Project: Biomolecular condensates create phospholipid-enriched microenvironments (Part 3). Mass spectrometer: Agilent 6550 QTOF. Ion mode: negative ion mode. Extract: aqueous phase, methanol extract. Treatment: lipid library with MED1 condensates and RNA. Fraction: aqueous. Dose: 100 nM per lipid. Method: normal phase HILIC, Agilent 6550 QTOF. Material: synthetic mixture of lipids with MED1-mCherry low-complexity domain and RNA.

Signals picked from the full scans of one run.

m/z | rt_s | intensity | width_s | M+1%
165.021 | 499 | 2.2e4 | 33 | -
156.004 | 499 | 2.2e4 | 78 | -
287.953 | 499 | 1.7e4 | 8 | -
228.205 | 499 | 1.4e4 | 68 | -
253.036 | 499 | 1.2e4 | 4 | -
272.884 | 499 | 1.1e4 | 16 | -
372.017 | 499 | 9.9e3 | 31 | -
370.868 | 500 | 3.8e4 | 12 | 29
273.086 | 500 | 3.3e4 | 14 | -
94.981 | 500 | 3.1e4 | 95 | -
483.135 | 500 | 2.2e4 | 10 | -
333.030 | 500 | 1.6e4 | 15 | -
208.935 | 500 | 1.6e4 | 6 | -
217.045 | 500 | 1.6e4 | 8 | -
380.254 | 500 | 1.4e4 | 69 | -
509.013 | 500 | 1.4e4 | 15 | -
215.066 | 500 | 1.2e4 | 18 | -
171.910 | 500 | 1.0e4 | 21 | -
60.993 | 501 | 3.0e4 | 12 | -
204.016 | 501 | 2.5e4 | 7 | -
357.023 | 501 | 1.9e4 | 43 | -
327.032 | 501 | 1.8e4 | 50 | -
419.032 | 501 | 1.3e4 | 28 | -
352.042 | 501 | 1.3e4 | 5 | -
229.045 | 501 | 1.2e4 | 6 | -
430.835 | 501 | 1.2e4 | 7 | -
487.027 | 502 | 1.3e4 | 17 | -
207.005 | 502 | 1.0e4 | 22 | -
112.937 | 503 | 2.9e4 | 13 | -
146.045 | 503 | 2.8e4 | 7 | -
276.997 | 503 | 1.8e4 | 69 | -
204.054 | 503 | 1.8e4 | 7 | -
250.002 | 503 | 1.8e4 | 14 | -
267.014 | 503 | 1.6e4 | 71 | -
285.004 | 503 | 1.3e4 | 42 | -
250.146 | 503 | 1.3e4 | 66 | -
181.026 | 503 | 1.1e4 | 23 | -
317.021 | 503 | 1.0e4 | 13 | -
289.960 | 504 | 2.3e4 | 10 | -
39.004 | 504 | 1.8e4 | 68 | -
246.990 | 504 | 1.5e4 | 4 | -
353.010 | 504 | 1.1e4 | 5 | -
433.015 | 505 | 2.3e4 | 33 | -
130.994 | 505 | 2.0e4 | 74 | -
725.095 | 505 | 1.5e4 | 6 | -
239.022 | 505 | 1.3e4 | 6 | -
259.005 | 505 | 1.2e4 | 62 | -
423.012 | 505 | 1.0e4 | 51 | -
435.009 | 505 | 9.5e3 | 9 | -
305.008 | 505 | 9.5e3 | 16 | -
491.008 | 505 | 8.6e3 | 18 | -
281.008 | 505 | 8.1e3 | 17 | -
539.019 | 505 | 7.4e3 | 18 | -
555.015 | 505 | 7.0e3 | 18 | -
330.892 | 506 | 1.8e4 | 51 | -
326.994 | 506 | 1.5e4 | 49 | -
393.049 | 506 | 1.0e4 | 13 | -
187.998 | 506 | 9.3e3 | 16 | -
412.027 | 506 | 9.1e3 | 18 | -
206.015 | 506 | 8.8e3 | 20 | -
525.014 | 506 | 8.5e3 | 19 | -
268.013 | 506 | 8.5e3 | 13 | -
298.024 | 506 | 7.8e3 | 18 | -
312.013 | 506 | 7.0e3 | 9 | -
432.018 | 506 | 6.8e3 | 15 | -
607.019 | 506 | 6.8e3 | 9 | -
253.001 | 507 | 2.5e4 | 78 | -
294.993 | 507 | 1.2e4 | 8 | -
207.051 | 507 | 1.1e4 | 9 | -
845.050 | 507 | 9.1e3 | 10 | -
355.009 | 507 | 9.0e3 | 17 | -
297.007 | 507 | 8.9e3 | 19 | -
475.013 | 507 | 8.9e3 | 16 | -
823.061 | 507 | 8.7e3 | 8 | -
399.015 | 507 | 8.4e3 | 19 | -
366.017 | 507 | 7.8e3 | 11 | -
375.012 | 507 | 7.8e3 | 11 | -
427.003 | 507 | 7.7e3 | 19 | -
352.028 | 507 | 7.5e3 | 4 | -
511.009 | 507 | 7.3e3 | 10 | -
301.011 | 507 | 7.0e3 | 8 | -
465.015 | 507 | 7.0e3 | 14 | -
515.020 | 507 | 6.7e3 | 13 | -
394.019 | 507 | 6.6e3 | 9 | -
867.036 | 507 | 6.5e3 | 7 | -
494.024 | 507 | 6.3e3 | 9 | -
265.005 | 507 | 6.3e3 | 4 | -
615.022 | 507 | 5.9e3 | 6 | -
182.989 | 508 | 2.1e4 | 63 | -
509.005 | 508 | 1.2e4 | 20 | -
317.017 | 508 | 1.1e4 | 9 | -
324.020 | 508 | 1.1e4 | 17 | -
413.022 | 508 | 9.6e3 | 8 | -
365.009 | 508 | 8.8e3 | 17 | -
429.015 | 508 | 8.0e3 | 17 | -
517.012 | 508 | 7.9e3 | 13 | -
499.016 | 508 | 7.9e3 | 11 | -
552.996 | 508 | 7.7e3 | 8 | -
378.015 | 508 | 7.7e3 | 15 | -
471.011 | 508 | 7.0e3 | 14 | -
503.013 | 508 | 6.9e3 | 13 | -
605.020 | 508 | 6.8e3 | 7 | -
551.019 | 508 | 6.7e3 | 15 | -
442.018 | 508 | 6.2e3 | 14 | -
323.020 | 509 | 2.8e4 | 20 | 33
177.935 | 509 | 9.4e3 | 16 | -
299.010 | 509 | 7.9e3 | 15 | -
197.155 | 509 | 7.9e3 | 17 | -
453.009 | 509 | 7.4e3 | 16 | -
415.012 | 509 | 7.4e3 | 14 | -
628.951 | 509 | 7.3e3 | 8 | -
665.024 | 509 | 6.3e3 | 10 | -
179.072 | 509 | 6.3e3 | 16 | -
346.013 | 509 | 6.3e3 | 13 | -
561.016 | 509 | 6.1e3 | 6 | -
227.040 | 510 | 1.9e4 | 71 | -
530.991 | 510 | 1.7e4 | 22 | -
215.013 | 510 | 1.7e4 | 52 | -
1035.994 | 510 | 1.6e4 | 68 | -
226.003 | 510 | 1.0e4 | 14 | -
225.147 | 510 | 9.2e3 | 18 | -
129.019 | 510 | 8.5e3 | 11 | -
459.006 | 510 | 7.6e3 | 17 | -
298.021 | 510 | 7.2e3 | 6 | -
569.018 | 510 | 7.1e3 | 16 | -
348.016 | 510 | 6.6e3 | 13 | -
368.014 | 510 | 6.1e3 | 12 | -
156.928 | 511 | 1.9e4 | 48 | -
294.983 | 511 | 1.2e4 | 21 | -
236.884 | 511 | 9.2e3 | 5 | -
505.011 | 511 | 9.2e3 | 12 | -
127.002 | 511 | 9.1e3 | 17 | -
274.018 | 511 | 9.0e3 | 16 | -
381.011 | 511 | 8.5e3 | 14 | -
493.010 | 511 | 8.3e3 | 17 | -
128.998 | 511 | 7.4e3 | 15 | -
328.019 | 511 | 7.1e3 | 8 | -
425.014 | 511 | 6.8e3 | 17 | -
153.024 | 511 | 6.2e3 | 15 | -
196.925 | 512 | 4.0e4 | 12 | -
129.092 | 512 | 1.9e4 | 71 | -
455.004 | 512 | 1.6e4 | 52 | -
210.994 | 512 | 1.4e4 | 12 | -
193.037 | 512 | 1.3e4 | 13 | -
231.009 | 512 | 1.3e4 | 13 | -
152.989 | 512 | 1.3e4 | 6 | -
149.046 | 512 | 1.2e4 | 7 | -
314.869 | 512 | 9.9e3 | 8 | -
456.807 | 512 | 8.8e3 | 13 | -
650.934 | 512 | 6.8e3 | 14 | -
206.157 | 512 | 6.6e3 | 13 | -
173.081 | 513 | 3.3e4 | 22 | -
143.108 | 513 | 2.6e4 | 76 | -
336.859 | 513 | 1.9e4 | 21 | -
143.074 | 513 | 1.4e4 | 69 | -
304.025 | 513 | 1.1e4 | 18 | -
182.013 | 513 | 1.0e4 | 19 | -
407.143 | 513 | 9.1e3 | 15 | -
267.232 | 513 | 8.8e3 | 18 | -
138.020 | 513 | 8.7e3 | 17 | -
367.213 | 513 | 8.2e3 | 16 | -
297.244 | 513 | 8.0e3 | 17 | -
115.040 | 513 | 7.9e3 | 17 | -
204.992 | 513 | 7.8e3 | 15 | -
270.008 | 513 | 7.1e3 | 10 | -
519.014 | 513 | 6.7e3 | 14 | -
353.341 | 513 | 6.0e3 | 11 | -
157.123 | 514 | 3.3e4 | 106 | -
178.072 | 514 | 2.7e4 | 13 | -
365.236 | 514 | 1.6e4 | 69 | -
393.267 | 514 | 1.0e4 | 18 | -
131.945 | 514 | 9.9e3 | 19 | -
178.963 | 514 | 8.9e3 | 15 | -
178.934 | 514 | 8.4e3 | 13 | -
220.003 | 514 | 7.9e3 | 7 | -
218.945 | 514 | 7.3e3 | 12 | -
79.957 | 514 | 7.2e3 | 11 | -
437.012 | 514 | 6.9e3 | 13 | -
215.128 | 514 | 6.9e3 | 18 | -
200.999 | 514 | 6.3e3 | 15 | -
97.960 | 515 | 3.4e4 | 45 | -
293.945 | 515 | 2.6e4 | 74 | -
194.989 | 515 | 2.5e4 | 77 | -
348.903 | 515 | 1.7e4 | 37 | -
374.897 | 515 | 1.5e4 | 51 | -
330.028 | 515 | 1.5e4 | 8 | -
180.991 | 515 | 1.1e4 | 52 | -
92.996 | 515 | 1.0e4 | 21 | -
296.922 | 515 | 1.0e4 | 17 | -
285.270 | 515 | 7.0e3 | 16 | -
397.009 | 515 | 6.9e3 | 8 | -
443.012 | 515 | 6.7e3 | 16 | -
445.007 | 515 | 6.3e3 | 12 | -
380.018 | 515 | 5.8e3 | 9 | -
334.863 | 516 | 2.6e4 | 29 | -
185.155 | 516 | 2.1e4 | 71 | -
196.904 | 516 | 1.4e4 | 43 | -
146.989 | 516 | 1.1e4 | 52 | -
409.002 | 516 | 1.1e4 | 52 | -
225.009 | 516 | 1.0e4 | 19 | -
980.019 | 516 | 9.9e3 | 53 | -
419.025 | 516 | 9.6e3 | 19 | -
406.159 | 516 | 8.8e3 | 18 | -
186.085 | 516 | 8.4e3 | 14 | -
251.093 | 516 | 7.6e3 | 12 | -
252.133 | 516 | 7.3e3 | 16 | -
272.886 | 516 | 6.3e3 | 10 | -
274.897 | 517 | 1.7e4 | 27 | -
284.941 | 517 | 1.3e4 | 18 | -
199.134 | 517 | 1.2e4 | 64 | -
142.996 | 517 | 1.2e4 | 66 | -
353.213 | 517 | 1.1e4 | 47 | -
158.939 | 517 | 1.1e4 | 21 | -
61.018 | 517 | 1.0e4 | 21 | -
135.971 | 517 | 1.0e4 | 51 | -
282.031 | 517 | 9.2e3 | 9 | -
301.016 | 517 | 7.2e3 | 5 | -
511.013 | 517 | 6.8e3 | 5 | -
215.091 | 517 | 6.3e3 | 7 | -
331.038 | 518 | 2.8e4 | 12 | -
374.016 | 518 | 1.4e4 | 61 | -
294.989 | 518 | 1.1e4 | 9 | -
231.005 | 518 | 9.7e3 | 7 | -
412.842 | 518 | 8.5e3 | 8 | -
307.005 | 518 | 8.5e3 | 9 | -
199.098 | 518 | 8.2e3 | 18 | -
371.868 | 518 | 7.4e3 | 9 | -
350.911 | 518 | 7.3e3 | 13 | -
372.866 | 518 | 7.2e3 | 10 | -
339.326 | 518 | 6.6e3 | 6 | -
359.043 | 518 | 6.6e3 | 7 | -
452.876 | 518 | 6.4e3 | 5 | -
294.943 | 519 | 1.9e4 | 69 | -
403.007 | 519 | 1.2e4 | 21 | -
337.205 | 519 | 1.1e4 | 51 | -
34.968 | 519 | 9.1e3 | 11 | -
375.017 | 519 | 8.3e3 | 13 | -
103.004 | 519 | 8.2e3 | 18 | -
257.139 | 519 | 8.1e3 | 17 | -
457.014 | 519 | 7.9e3 | 17 | -
430.835 | 519 | 7.8e3 | 7 | -
204.062 | 519 | 7.8e3 | 5 | -
345.146 | 519 | 7.6e3 | 13 | -
281.068 | 519 | 7.2e3 | 8 | -
41.998 | 519 | 6.9e3 | 12 | -
261.013 | 519 | 6.9e3 | 7 | -
285.999 | 519 | 6.8e3 | 12 | -
325.009 | 519 | 6.7e3 | 14 | -
454.011 | 519 | 6.6e3 | 17 | -
215.066 | 519 | 6.0e3 | 6 | -
456.018 | 519 | 5.8e3 | 9 | -
199.170 | 520 | 3.8e4 | 105 | -
359.002 | 520 | 1.1e4 | 8 | -
655.420 | 520 | 1.0e4 | 53 | -
281.248 | 520 | 9.9e3 | 22 | -
242.220 | 520 | 7.7e3 | 16 | -
265.007 | 520 | 7.5e3 | 8 | -
383.014 | 520 | 7.1e3 | 17 | -
324.918 | 520 | 7.0e3 | 11 | -
270.992 | 521 | 1.5e4 | 42 | -
305.003 | 521 | 8.9e3 | 7 | -
306.908 | 521 | 8.9e3 | 19 | -
140.987 | 521 | 8.3e3 | 4 | -
276.046 | 522 | 3.0e4 | 17 | -
297.279 | 522 | 2.1e4 | 71 | -
441.008 | 522 | 1.0e4 | 51 | -
330.022 | 522 | 8.5e3 | 14 | -
401.997 | 523 | 1.6e4 | 11 | -
191.003 | 523 | 1.1e4 | 30 | -
243.087 | 524 | 2.7e4 | 10 | -
249.976 | 525 | 1.7e4 | 63 | -
515.999 | 525 | 1.1e4 | 9 | -
244.057 | 525 | 1.1e4 | 13 | -
364.033 | 525 | 1.0e4 | 7 | -
275.088 | 525 | 9.3e3 | 17 | -
134.018 | 526 | 2.3e4 | 12 | -
382.017 | 526 | 1.6e4 | 13 | -
306.030 | 526 | 1.0e4 | 10 | -
238.984 | 526 | 9.2e3 | 6 | -
605.189 | 527 | 1.2e4 | 7 | -
324.026 | 527 | 1.1e4 | 33 | -
325.310 | 527 | 9.5e3 | 51 | -
404.009 | 527 | 9.1e3 | 10 | -
174.088 | 528 | 2.3e4 | 25 | -
260.450 | 528 | 9.3e3 | 9 | -
159.067 | 529 | 3.5e4 | 32 | -
342.020 | 529 | 1.9e4 | 49 | -
282.030 | 529 | 1.0e4 | 16 | -
317.024 | 529 | 9.5e3 | 16 | -
531.001 | 529 | 8.4e3 | 5 | -
119.035 | 530 | 1.4e4 | 68 | -
201.077 | 530 | 1.4e4 | 13 | -
268.999 | 530 | 8.4e3 | 12 | -
232.060 | 530 | 7.7e3 | 10 | -
213.186 | 531 | 2.3e4 | 76 | -
261.034 | 531 | 1.5e4 | 16 | -
418.026 | 531 | 1.3e4 | 25 | -
460.019 | 531 | 1.1e4 | 25 | -
314.067 | 531 | 8.5e3 | 11 | -
219.101 | 532 | 1.3e4 | 28 | -
343.017 | 532 | 1.0e4 | 8 | -
383.974 | 532 | 9.3e3 | 7 | -
169.060 | 532 | 8.5e3 | 4 | -
194.089 | 532 | 7.5e3 | 24 | -
248.021 | 532 | 7.4e3 | 13 | -
401.018 | 532 | 7.2e3 | 12 | -
88.040 | 533 | 3.8e4 | 15 | -
207.139 | 533 | 3.1e4 | 103 | -
236.141 | 533 | 1.9e4 | 71 | -
204.016 | 533 | 1.4e4 | 12 | -
311.295 | 533 | 1.2e4 | 51 | -
321.001 | 533 | 1.2e4 | 24 | -
418.075 | 533 | 1.2e4 | 26 | -
191.999 | 533 | 9.3e3 | 10 | -
305.008 | 533 | 8.9e3 | 9 | -
287.006 | 533 | 8.6e3 | 8 | -
154.015 | 533 | 8.5e3 | 10 | -
242.220 | 533 | 7.8e3 | 12 | -
499.013 | 533 | 6.7e3 | 5 | -
353.341 | 533 | 6.4e3 | 4 | -
306.962 | 534 | 2.4e4 | 69 | -
161.045 | 534 | 2.2e4 | 10 | -
305.998 | 534 | 2.0e4 | 14 | -
295.157 | 534 | 1.2e4 | 56 | -
307.000 | 534 | 1.1e4 | 7 | -
156.029 | 534 | 1.0e4 | 15 | -
265.108 | 534 | 8.9e3 | 13 | -
447.021 | 534 | 7.9e3 | 7 | -
173.047 | 535 | 2.2e4 | 9 | -
129.056 | 535 | 2.0e4 | 73 | -
301.030 | 535 | 1.6e4 | 12 | -
183.003 | 535 | 1.4e4 | 39 | -
281.248 | 535 | 1.0e4 | 25 | -
241.008 | 535 | 8.9e3 | 7 | -
236.004 | 535 | 8.8e3 | 24 | -
399.014 | 535 | 8.3e3 | 24 | -
372.023 | 535 | 7.3e3 | 9 | -
298.026 | 535 | 7.2e3 | 5 | -
265.009 | 535 | 7.1e3 | 15 | -
359.045 | 535 | 6.6e3 | 5 | -
188.016 | 535 | 6.3e3 | 4 | -
211.134 | 536 | 2.4e4 | 78 | -
157.001 | 536 | 1.8e4 | 61 | -
367.012 | 536 | 1.8e4 | 28 | -
708.084 | 536 | 1.5e4 | 69 | -
213.150 | 536 | 1.0e4 | 51 | -
552.941 | 536 | 1.0e4 | 6 | -
206.018 | 536 | 9.3e3 | 24 | -
376.021 | 536 | 8.6e3 | 7 | -
169.956 | 536 | 7.9e3 | 8 | -
140.986 | 536 | 7.8e3 | 11 | -
227.092 | 536 | 7.7e3 | 13 | -
252.133 | 536 | 7.5e3 | 24 | -
308.007 | 536 | 7.1e3 | 10 | -
451.013 | 536 | 6.8e3 | 7 | -
295.889 | 536 | 6.3e3 | 7 | -
114.934 | 536 | 6.3e3 | 10 | -
519.020 | 536 | 5.9e3 | 4 | -
234.996 | 537 | 1.9e4 | 72 | -
550.942 | 537 | 1.4e4 | 8 | -
616.059 | 537 | 1.4e4 | 66 | -
302.999 | 537 | 1.4e4 | 61 | -
371.002 | 537 | 1.2e4 | 7 | -
385.005 | 537 | 8.4e3 | 26 | -
196.029 | 537 | 8.3e3 | 8 | -
226.005 | 537 | 8.3e3 | 12 | -
617.048 | 537 | 7.8e3 | 22 | -
60.993 | 537 | 6.5e3 | 7 | -
175.995 | 538 | 2.4e4 | 13 | -
176.997 | 538 | 2.1e4 | 32 | -
548.944 | 538 | 2.1e4 | 10 | -
376.983 | 538 | 2.1e4 | 12 | -
435.082 | 538 | 1.5e4 | 58 | -
378.978 | 538 | 1.2e4 | 6 | -
333.026 | 538 | 1.1e4 | 13 | -
131.945 | 538 | 1.1e4 | 28 | -
709.010 | 538 | 9.9e3 | 10 | -
251.094 | 538 | 9.7e3 | 10 | -
177.994 | 538 | 9.3e3 | 8 | -
707.013 | 538 | 9.0e3 | 14 | -
320.023 | 538 | 7.7e3 | 17 | -
167.019 | 538 | 7.6e3 | 16 | -
215.128 | 538 | 6.8e3 | 6 | -
517.031 | 538 | 6.6e3 | 15 | -
366.018 | 538 | 6.4e3 | 8 | -
416.023 | 538 | 6.2e3 | 13 | -
374.981 | 539 | 2.8e4 | 11 | -
359.003 | 539 | 1.7e4 | 27 | -
210.006 | 539 | 1.7e4 | 16 | -
434.861 | 539 | 1.6e4 | 68 | -
101.061 | 539 | 1.5e4 | 68 | -
271.926 | 539 | 1.2e4 | 24 | -
185.117 | 539 | 1.1e4 | 51 | -
284.941 | 539 | 1.1e4 | 25 | -
294.990 | 539 | 1.1e4 | 8 | -
170.011 | 539 | 9.7e3 | 26 | -
61.018 | 539 | 9.6e3 | 24 | -
323.071 | 539 | 9.1e3 | 13 | -
112.937 | 539 | 8.8e3 | 21 | -
273.090 | 539 | 8.7e3 | 12 | -
